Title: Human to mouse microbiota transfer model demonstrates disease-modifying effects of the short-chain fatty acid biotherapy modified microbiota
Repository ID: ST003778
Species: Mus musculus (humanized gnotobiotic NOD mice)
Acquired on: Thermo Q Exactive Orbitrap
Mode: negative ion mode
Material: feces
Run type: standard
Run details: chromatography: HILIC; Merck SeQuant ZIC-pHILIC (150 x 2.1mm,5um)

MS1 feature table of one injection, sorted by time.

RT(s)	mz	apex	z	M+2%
261	193.123	3.4e4	-	-
262	315.114	1.4e5	1	-
262	105.038	1.2e5	-	-
262	169.051	5.0e4	-	-
262	203.129	3.5e4	-	-
263	305.082	4.1e4	-	-
263	143.127	3.7e4	-	-
264	257.085	8.7e4	-	-
264	298.190	5.2e4	-	-
264	562.798	3.2e4	-	-
265	355.873	4.0e4	-	-
266	107.050	2.0e5	-	-
266	107.036	1.2e5	-	-
266	111.056	6.3e4	-	-
266	194.082	3.8e4	-	-
266	110.036	3.3e4	-	-
267	297.066	4.1e4	-	-
267	165.065	3.5e4	-	-
268	121.052	1.1e5	-	-
268	122.036	5.2e4	-	-
268	150.067	5.1e4	-	-
269	105.936	4.8e4	-	-
269	178.051	3.5e4	-	-
269	255.124	3.5e4	-	-
270	522.806	6.8e4	-	-
271	182.923	3.2e4	-	-
272	180.926	7.3e4	-	-
272	241.144	3.3e4	-	-
273	200.942	6.6e4	-	-
273	219.086	5.3e4	-	-
273	228.957	4.4e4	-	-
273	100.988	4.2e4	-	-
274	341.281	1.1e5	-	-
274	303.114	9.1e4	-	-
274	230.046	7.5e4	-	-
274	273.917	4.5e4	-	-
274	181.080	3.3e4	-	-
275	250.036	7.3e4	-	-
275	431.228	6.3e4	-	-
275	325.202	5.2e4	-	-
275	185.963	3.8e4	-	-
275	360.888	3.4e4	-	-
275	228.160	2.1e5	1	-
275	628.769	5.3e4	-	-
275	133.066	4.1e4	-	-
276	416.841	1.6e5	-	-
276	197.064	1.2e5	-	-
276	121.016	9.0e4	-	-
276	356.904	6.8e4	-	-
276	546.823	5.7e4	-	-
276	168.111	4.3e4	-	-
276	419.874	4.2e4	-	-
276	495.291	3.6e4	-	-
276	291.895	3.2e4	-	-
277	506.831	1.4e5	-	-
277	167.020	1.1e5	-	-
277	207.012	9.8e4	-	-
277	328.879	6.9e4	-	-
277	246.898	5.6e4	-	-
277	167.932	5.0e4	-	-
277	193.123	4.1e4	-	-
278	350.870	2.0e5	-	-
278	500.821	6.3e4	-	-
278	220.936	5.2e4	-	-
278	440.886	4.7e4	-	-
278	348.883	3.7e4	-	-
279	310.877	2.0e5	-	-
279	101.981	8.6e4	-	-
279	456.833	6.6e4	-	-
279	377.152	5.5e4	-	-
279	313.910	5.2e4	-	-
279	145.971	5.1e4	-	-
279	290.029	4.6e4	-	-
279	250.940	3.9e4	-	-
279	483.947	3.5e4	-	-
280	146.966	2.1e5	-	-
280	170.119	9.7e4	-	-
280	347.886	7.2e4	-	-
280	379.881	6.1e4	-	-
280	352.864	5.0e4	-	-
280	189.943	3.7e4	-	-
280	260.929	3.5e4	-	-
280	182.923	3.3e4	-	-
281	244.906	1.8e5	-	-
281	612.795	8.6e4	-	-
281	207.945	8.3e4	-	-
281	377.983	6.6e4	-	-
281	215.111	4.5e4	-	-
281	367.881	4.5e4	-	-
281	434.844	4.0e4	-	-
281	162.097	3.9e4	-	-
281	99.045	3.5e4	-	-
282	121.044	1.1e5	-	-
282	392.133	8.0e4	-	-
282	484.850	7.9e4	-	-
282	300.158	6.9e4	-	-
282	327.114	5.2e4	-	-
282	288.896	4.1e4	-	-
282	156.987	3.9e4	-	-
282	408.855	3.8e4	-	-
